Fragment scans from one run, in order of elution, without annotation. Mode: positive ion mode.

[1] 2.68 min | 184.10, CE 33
108.81 254
109.88 999
165.98 90
167.01 342

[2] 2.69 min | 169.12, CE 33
150.01 188
150.97 999

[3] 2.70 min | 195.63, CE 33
162.85 197
163.84 999
177.09 86
178.07 63
181.69 49

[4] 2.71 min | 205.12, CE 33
148.96 49
168.89 87
169.91 292
174.09 40
186.18 546
187.10 999
188.14 58

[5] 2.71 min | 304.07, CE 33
199.07 185
286.81 999

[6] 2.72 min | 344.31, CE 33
327.31 999

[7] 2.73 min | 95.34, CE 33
93.93 452
94.86 999

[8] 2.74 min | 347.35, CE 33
311.30 131
328.47 187
329.33 999
330.24 302

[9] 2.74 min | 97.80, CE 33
54.90 17
68.89 33
97.94 999

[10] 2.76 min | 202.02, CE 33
154.02 45
154.94 262
155.88 999
184.98 107

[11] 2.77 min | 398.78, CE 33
154.04 151
199.97 999

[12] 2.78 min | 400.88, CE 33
154.04 119
155.03 71
200.08 999
201.02 823
202.01 170

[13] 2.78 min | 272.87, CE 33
133.89 51
134.94 43
154.05 382
199.48 110
200.19 999
211.23 157
226.19 56
228.00 51
254.24 180
255.23 537
258.76 40

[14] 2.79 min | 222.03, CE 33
161.17 97
163.07 101
165.09 104
175.18 89
177.08 271
178.17 136
187.04 101
190.10 156
193.03 103
195.20 96
203.15 401
204.18 999
205.06 397
207.14 122

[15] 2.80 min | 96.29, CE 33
94.86 807
95.98 999

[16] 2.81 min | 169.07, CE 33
140.97 87
149.95 329
151.05 999
152.00 529

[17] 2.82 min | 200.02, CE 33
153.98 999
183.14 97

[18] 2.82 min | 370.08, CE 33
335.23 999
352.91 57

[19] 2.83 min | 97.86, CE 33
54.94 16
68.91 32
78.94 6
97.90 999

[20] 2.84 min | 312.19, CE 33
162.99 57
294.98 999

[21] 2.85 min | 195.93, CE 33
163.89 999
177.06 42
178.05 42

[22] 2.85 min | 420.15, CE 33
132.99 52
144.93 103
162.90 88
205.16 100
217.07 152
222.97 60
235.07 55
241.17 95
252.78 133
259.02 449
270.96 178
277.00 146
288.10 58
295.05 999

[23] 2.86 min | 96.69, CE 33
54.99 8
68.89 9
96.88 999

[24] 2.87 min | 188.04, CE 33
171.03 999

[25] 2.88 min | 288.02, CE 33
160.88 74
180.13 59
217.03 93
234.98 152
252.88 847
270.75 999

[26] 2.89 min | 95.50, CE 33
94.95 999
95.95 888

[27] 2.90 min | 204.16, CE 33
186.25 118
187.06 999

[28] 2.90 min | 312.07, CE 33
162.83 96
294.28 104
294.94 999

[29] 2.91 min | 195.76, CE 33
163.01 180
163.82 999
177.12 74
178.03 41
181.66 49

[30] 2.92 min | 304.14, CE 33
199.13 194
286.80 999

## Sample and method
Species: Nicotiana tabacum
Method: LC-MS positive ion mode, Thermo LTQ
Material: leaf
Strain: White Burley
Study: M-CMV infected Nicotiana tabacum
